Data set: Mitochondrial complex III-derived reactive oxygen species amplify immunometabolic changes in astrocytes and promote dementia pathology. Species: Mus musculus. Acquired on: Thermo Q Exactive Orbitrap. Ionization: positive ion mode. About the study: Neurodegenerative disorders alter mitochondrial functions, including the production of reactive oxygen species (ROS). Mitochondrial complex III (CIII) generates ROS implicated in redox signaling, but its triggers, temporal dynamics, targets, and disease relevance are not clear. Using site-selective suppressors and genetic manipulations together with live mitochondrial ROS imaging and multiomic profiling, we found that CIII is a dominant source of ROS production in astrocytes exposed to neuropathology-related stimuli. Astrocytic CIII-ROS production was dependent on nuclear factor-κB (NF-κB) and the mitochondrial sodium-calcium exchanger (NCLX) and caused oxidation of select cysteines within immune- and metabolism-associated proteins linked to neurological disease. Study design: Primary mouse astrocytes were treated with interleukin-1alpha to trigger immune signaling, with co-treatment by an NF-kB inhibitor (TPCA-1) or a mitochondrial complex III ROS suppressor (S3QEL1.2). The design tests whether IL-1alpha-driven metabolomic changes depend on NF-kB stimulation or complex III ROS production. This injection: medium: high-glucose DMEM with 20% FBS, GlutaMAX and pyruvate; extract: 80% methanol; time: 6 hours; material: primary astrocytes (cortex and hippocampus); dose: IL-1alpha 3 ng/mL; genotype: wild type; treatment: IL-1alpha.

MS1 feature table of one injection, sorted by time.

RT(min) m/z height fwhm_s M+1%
7.14 226.021 3.6e4 9 -
7.14 457.150 3.3e4 9 -
7.16 283.113 2.8e5 10 13
7.16 373.181 2.3e5 17 28
7.16 247.003 1.9e5 13 8
7.16 378.085 1.7e5 33 -
7.16 324.090 1.4e5 10 -
7.16 264.081 8.3e4 10 -
7.16 479.120 8.0e4 13 -
7.16 224.041 7.4e4 12 -
7.16 82.997 6.5e4 79 -
7.16 128.953 6.4e4 15 -
7.16 315.056 5.0e4 33 -
7.16 181.031 5.0e4 6 -
7.16 269.010 4.5e4 13 -
7.16 228.232 4.4e4 12 -
7.16 203.006 3.7e4 11 -
7.16 400.079 3.6e4 7 -
7.16 200.076 3.3e4 5 -
7.16 201.072 3.3e4 20 -
7.18 202.107 1.4e5 17 -
7.18 348.038 7.1e4 12 -
7.18 460.088 5.2e4 13 -
7.18 350.018 4.7e4 7 -
7.18 100.112 3.1e4 31 -
7.20 278.170 4.1e4 11 -
7.20 437.110 3.9e4 22 -
7.20 118.105 3.7e4 7 -
7.22 382.093 8.2e4 28 -
7.22 379.087 5.3e4 31 -
7.22 184.073 5.0e4 94 -
7.22 96.064 3.3e4 162 -
7.22 143.081 3.2e4 13 -
7.24 278.102 1.7e5 39 15
7.24 294.114 1.2e5 36 -
7.24 327.140 5.8e4 20 -
7.24 206.067 5.7e4 15 -
7.24 296.095 5.1e4 27 -
7.24 132.061 4.5e4 6 -
7.24 383.095 3.6e4 16 -
7.24 382.112 3.1e4 11 -
7.26 269.087 1.7e5 16 -
7.26 336.124 1.6e5 37 35
7.26 307.043 1.5e5 16 -
7.26 332.096 7.8e4 11 -
7.26 357.098 6.9e4 22 -
7.26 404.179 5.0e4 12 -
7.26 241.049 3.2e4 13 -
7.28 348.173 2.8e5 15 26
7.28 389.150 1.5e5 34 30
7.28 591.305 9.5e4 11 -
7.28 80.049 7.2e4 168 -
7.28 220.069 6.0e4 11 -
7.28 199.084 4.3e4 11 -
7.28 407.148 4.2e4 12 -
7.28 381.116 4.2e4 10 -
7.28 550.193 4.0e4 22 -
7.28 105.074 3.3e4 32 -
7.28 399.109 3.3e4 15 -
7.28 367.156 3.2e4 7 -
7.30 214.092 2.8e5 17 13
7.30 133.107 2.0e5 13 -
7.30 138.066 1.7e5 12 -
7.30 460.223 1.1e5 14 31
7.30 132.111 1.1e5 10 -
7.30 180.076 1.0e5 11 -
7.30 498.250 8.4e4 10 -
7.30 252.048 4.8e4 15 -
7.30 405.155 4.2e4 6 -
7.30 240.027 3.6e4 28 -
7.30 127.050 3.5e4 102 -
7.30 307.147 3.2e4 11 -
7.32 438.241 2.6e5 12 27
7.32 367.168 2.1e5 15 22
7.32 274.113 1.8e5 16 8
7.32 174.123 1.4e5 16 -
7.32 293.074 1.2e5 37 -
7.32 438.730 1.2e5 10 81
7.32 382.210 1.2e5 9 63
7.32 383.142 1.0e5 12 -
7.32 520.232 1.0e5 14 48
7.32 427.244 1.0e5 7 -
7.32 427.745 9.7e4 7 61
7.32 700.418 9.6e4 10 61
7.32 438.228 9.5e4 7 -
7.32 403.177 9.3e4 15 -
7.32 380.114 9.3e4 38 -
7.32 516.260 9.0e4 11 -
7.32 405.124 8.4e4 14 -
7.32 257.123 7.0e4 16 -
7.32 361.696 6.7e4 7 -
7.32 250.050 5.9e4 12 -
7.32 429.156 5.5e4 7 -
7.32 285.164 5.0e4 9 -
7.32 378.135 4.9e4 21 -
7.32 115.075 4.8e4 15 -
7.32 337.176 4.5e4 12 -
7.32 518.239 4.3e4 9 -
7.32 289.069 4.3e4 9 -
7.32 782.407 3.7e4 7 -
7.32 280.075 3.2e4 17 -
7.32 569.323 3.1e4 5 -
7.34 132.108 2.7e5 12 -
7.34 132.110 1.8e5 12 -
7.34 165.044 1.3e5 53 -
7.34 350.712 9.0e4 7 37
7.34 383.210 6.2e4 9 60
7.34 592.307 5.9e4 10 52
7.34 178.053 5.2e4 10 -
7.34 359.078 4.4e4 16 -
7.34 273.129 4.3e4 15 -
7.34 337.108 3.8e4 18 -
7.34 426.192 3.4e4 10 -
7.34 278.152 3.4e4 10 -
7.34 580.240 3.3e4 12 -
7.36 258.093 6.8e4 16 -
7.36 86.099 5.7e4 9 -
7.36 355.119 5.0e4 29 -
7.36 296.112 3.9e4 16 -
7.36 222.079 3.6e4 5 -
7.38 236.074 2.8e5 38 11
7.38 449.158 1.0e5 17 38
7.38 427.177 7.4e4 14 -
7.38 132.141 5.5e4 15 -
7.38 338.104 4.3e4 16 -
7.38 82.065 3.8e4 15 -
7.38 789.617 3.4e4 14 -
7.38 295.116 3.2e4 7 -
7.38 83.058 3.1e4 7 -
7.40 133.099 3.3e5 6 -
7.40 407.223 1.4e5 10 30
7.40 279.098 1.4e5 37 -
7.40 117.113 1.2e5 80 -
7.40 153.090 7.8e4 20 -
7.40 451.138 7.4e4 16 -
7.40 276.128 4.8e4 9 -
7.40 491.192 4.7e4 10 -
7.40 145.049 3.3e4 9 -
7.40 752.556 3.1e4 15 -
7.42 318.077 2.1e5 32 20
7.42 84.081 1.4e5 252 -
7.42 130.050 1.2e5 20 -
7.42 489.213 5.9e4 10 -
7.42 336.075 5.5e4 32 -
7.42 429.205 4.7e4 7 -
7.42 480.122 4.0e4 26 -
7.42 132.088 3.3e4 12 -
7.42 531.161 3.3e4 12 -
7.42 602.235 3.2e4 15 -
7.44 146.081 3.3e5 13 6
7.44 165.045 1.1e5 10 -
7.44 168.063 8.2e4 11 -
7.44 418.140 7.1e4 10 -
7.44 317.155 6.7e4 11 -
7.44 358.131 5.3e4 11 -
7.44 336.149 4.9e4 10 -
7.44 376.130 4.0e4 8 -
7.44 380.082 3.9e4 33 -
7.44 207.124 3.8e4 50 -
7.44 128.143 3.7e4 152 -
7.46 244.066 5.2e4 11 -
7.46 136.112 4.2e4 124 -
7.46 440.122 3.3e4 8 -
7.48 182.077 9.5e4 85 -
7.48 160.108 7.9e4 15 -
7.48 416.212 6.8e4 11 -
7.51 227.037 2.4e5 11 -
7.51 246.082 1.8e5 11 14
7.51 229.035 3.8e4 10 -
7.51 268.051 3.3e4 10 -
7.53 138.055 1.7e5 20 -
7.53 128.953 5.8e4 51 -
7.53 369.048 4.0e4 9 -
7.55 178.086 2.8e5 13 -
7.55 181.031 7.4e4 21 -
7.55 349.040 3.9e4 30 -
7.55 227.018 3.9e4 25 -
7.55 269.028 3.2e4 45 -
7.55 165.000 3.2e4 51 -
7.55 347.004 3.2e4 21 -
7.55 433.009 3.2e4 21 -
7.57 247.003 3.5e5 31 11
7.57 306.028 1.4e5 26 31
7.57 225.020 1.3e5 29 -
7.57 329.006 7.8e4 35 -
7.57 308.007 4.7e4 25 -
7.57 281.031 3.6e4 25 -
7.59 199.041 1.0e5 31 -
7.59 264.017 5.7e4 16 -
7.59 389.015 5.2e4 14 -
7.59 349.124 3.5e4 9 -
7.59 313.018 3.3e4 50 -
7.61 90.091 3.2e5 16 -
7.61 210.100 3.0e5 52 -
7.61 348.038 1.4e5 28 -
7.61 328.138 1.3e5 11 -
7.61 350.017 7.9e4 26 34
7.61 432.008 6.8e4 25 -
7.61 288.030 4.6e4 41 -
7.61 201.039 3.8e4 25 -
7.63 170.117 1.5e5 14 -
7.63 269.010 5.4e4 28 -
7.63 249.001 4.5e4 49 -
7.63 205.106 4.3e4 14 -
7.63 262.977 4.2e4 19 -
7.63 350.035 3.9e4 25 -
7.63 226.021 3.4e4 24 -
7.63 144.032 3.2e4 21 -
7.65 312.999 7.4e4 28 -
7.65 312.021 4.3e4 47 -
7.65 330.973 4.2e4 18 -
7.65 241.227 3.9e4 93 -
7.67 328.113 2.6e5 15 -
7.67 309.069 1.7e5 19 26
7.67 350.095 1.1e5 18 22
7.67 194.084 1.0e5 18 -
7.67 245.160 7.0e4 14 -
7.67 451.080 6.4e4 16 34
7.67 330.111 3.8e4 15 -
7.67 491.176 3.7e4 13 -
7.67 181.014 3.5e4 57 -
7.67 166.064 3.2e4 82 -
7.69 146.060 2.5e5 15 -
7.69 132.081 7.4e4 15 -
7.69 391.072 6.8e4 19 -
7.69 206.067 6.5e4 28 -
7.69 183.028 4.1e4 30 -
7.69 247.053 4.0e4 50 -
7.69 580.206 3.6e4 6 -
7.72 244.092 2.1e5 13 -
7.72 150.052 1.6e5 14 -
7.72 376.117 1.3e5 13 26
7.72 398.099 1.3e5 13 26
7.72 144.081 1.3e5 15 -
7.72 112.050 1.3e5 15 -
7.72 249.060 1.2e5 16 -
7.72 118.065 1.1e5 15 -
7.72 302.145 9.5e4 10 -
7.72 266.074 7.1e4 13 -
7.72 150.050 5.8e4 16 -
7.72 270.148 5.7e4 18 -
7.72 130.065 5.7e4 15 -
7.72 206.094 5.6e4 16 -
7.72 552.116 3.4e4 15 -
7.74 321.078 2.1e5 10 20
7.74 336.033 1.5e5 15 15
7.74 159.091 1.2e5 15 -
7.74 436.138 7.4e4 11 -
7.74 312.070 6.5e4 18 -
7.74 158.165 6.2e4 52 -
7.74 470.129 6.1e4 6 -
7.74 170.060 6.0e4 14 -
7.74 355.065 5.6e4 15 -
7.74 354.031 5.5e4 14 -
7.74 525.168 5.4e4 9 -
7.74 224.112 4.6e4 16 -
7.74 331.065 4.0e4 14 -
7.74 480.102 3.8e4 9 -
7.74 268.032 3.3e4 51 -
7.76 273.075 3.0e5 14 16
7.76 295.056 1.8e5 13 17
7.76 343.060 1.7e5 11 -
7.76 254.080 1.0e5 15 -
7.76 194.022 9.7e4 14 -
7.76 313.055 8.9e4 16 -
7.76 357.044 6.6e4 18 -
7.76 270.004 6.5e4 15 -
7.76 329.116 5.9e4 18 -
7.76 497.076 5.9e4 13 46
7.76 425.063 4.9e4 10 -
7.76 478.044 4.5e4 15 -
7.76 246.094 4.1e4 6 -
7.76 213.054 4.0e4 16 -
7.76 153.050 3.2e4 45 -
7.78 396.041 1.4e5 14 35
7.78 315.034 4.0e4 15 -
7.78 381.099 3.7e4 9 -
7.78 191.085 3.1e4 11 -
7.80 165.044 1.4e5 34 -
7.80 118.082 5.4e4 24 -
7.80 359.024 5.1e4 16 -
7.80 125.107 3.9e4 87 -
7.80 485.071 3.3e4 10 -
7.80 345.057 3.2e4 9 -
7.80 224.128 3.1e4 41 -
7.82 294.154 1.3e5 23 -
7.82 222.054 1.1e5 134 -
7.82 150.066 6.1e4 15 -
7.82 84.057 4.4e4 83 -
7.82 203.183 3.4e4 50 -
7.82 316.136 3.1e4 13 -
7.84 184.062 1.4e5 180 15
7.88 327.067 3.9e4 14 -
7.90 379.050 4.7e4 20 -
7.90 129.102 3.9e4 87 -
7.90 150.112 3.1e4 51 -
7.92 372.186 8.5e4 14 -
7.92 479.033 3.5e4 21 -
7.92 201.052 3.2e4 10 -
7.94 216.993 3.2e4 16 -
7.97 255.049 6.6e4 19 -
7.97 206.087 5.8e4 10 -
7.99 297.041 9.0e4 16 -
7.99 314.056 7.5e4 17 -
7.99 439.059 6.9e4 19 -
7.99 254.052 5.8e4 17 -
7.99 195.061 4.0e4 14 -
7.99 338.074 3.6e4 19 -
8.01 295.062 3.1e5 17 29
8.01 305.162 1.6e5 11 -
8.01 366.049 1.2e5 12 36
8.01 341.031 1.1e5 17 38
8.01 367.033 8.3e4 15 22
8.01 324.038 7.0e4 15 30
8.01 166.072 5.9e4 16 -
8.01 158.117 5.3e4 29 -
8.01 214.056 5.1e4 17 -
8.01 358.046 4.4e4 26 -
8.01 244.033 3.6e4 24 -
8.01 252.011 3.5e4 12 -
8.03 277.014 2.2e5 17 15
8.03 339.052 1.8e5 17 33
8.03 468.068 9.5e4 14 49
8.03 307.024 9.4e4 11 -
8.03 316.036 8.8e4 17 33
8.03 449.036 6.8e4 12 43
8.03 440.054 5.4e4 22 48
8.03 410.039 5.2e4 12 -
8.03 243.983 5.2e4 27 -
8.03 509.044 5.1e4 15 53
8.03 118.122 4.3e4 55 -
8.03 539.055 3.6e4 9 -
8.03 298.043 3.4e4 17 -
8.03 296.046 3.3e4 15 -
8.03 789.617 3.3e4 11 -
8.03 339.069 3.2e4 15 -
8.05 253.051 2.1e5 19 -
8.05 195.011 1.8e5 16 -
8.05 337.072 1.1e5 17 -
8.05 135.003 8.5e4 15 -
8.05 369.012 7.3e4 12 30
8.05 227.087 5.5e4 24 -
8.05 318.015 4.5e4 14 -
8.05 165.062 4.2e4 24 -
8.05 412.018 4.1e4 14 -
8.05 235.003 3.7e4 16 -
8.05 304.166 3.2e4 11 -
8.07 438.057 1.3e5 21 -
8.07 378.049 1.0e5 24 -
8.07 206.067 6.2e4 43 -
8.07 166.107 6.2e4 22 -
8.07 336.039 4.9e4 17 -
8.07 230.087 4.4e4 11 -
8.07 164.037 3.8e4 11 -
8.07 359.016 3.1e4 15 -
8.09 194.117 2.7e5 87 -
8.09 208.081 1.3e5 194 -
8.09 419.025 5.3e4 22 -
8.09 117.102 3.2e4 91 -
8.09 228.097 3.2e4 16 -
8.11 337.022 9.0e4 22 -
8.11 157.061 5.2e4 15 -
8.11 294.028 4.2e4 20 -
8.13 185.059 2.0e5 149 -
8.15 165.044 1.5e5 43 -
8.15 495.115 3.9e4 6 -
8.15 380.046 3.3e4 21 -
8.17 158.081 5.7e4 27 -
8.17 334.071 3.2e4 5 -
8.17 394.080 3.2e4 7 -
8.19 206.087 5.8e4 10 -
8.19 109.076 3.2e4 52 -
8.21 118.081 2.9e5 7 -
8.21 304.061 1.7e5 21 18
8.21 280.099 1.1e5 20 -
8.21 446.072 3.7e4 22 -
8.23 324.106 6.0e4 19 -
8.23 522.162 5.5e4 16 -
8.23 325.072 4.9e4 20 -
8.23 223.059 4.0e4 20 -
8.23 467.103 3.8e4 22 -
8.23 351.143 3.1e4 6 -
8.25 222.059 2.4e5 16 -
8.25 222.108 1.0e5 16 -
8.25 119.016 9.6e4 14 -
8.25 244.078 9.2e4 20 -
8.25 343.083 9.0e4 17 -
8.25 245.149 6.6e4 16 -
8.25 418.176 6.0e4 9 -
8.25 270.148 6.0e4 20 -
8.25 420.143 5.6e4 14 -
8.25 118.073 5.5e4 10 -
8.25 320.035 4.7e4 19 -
8.25 324.088 4.5e4 17 -
8.25 301.040 4.4e4 14 -
8.25 379.116 4.1e4 11 -
8.25 423.124 3.9e4 10 -
8.25 560.187 3.8e4 7 -
8.25 365.121 3.5e4 15 -
8.28 374.213 2.4e5 9 24
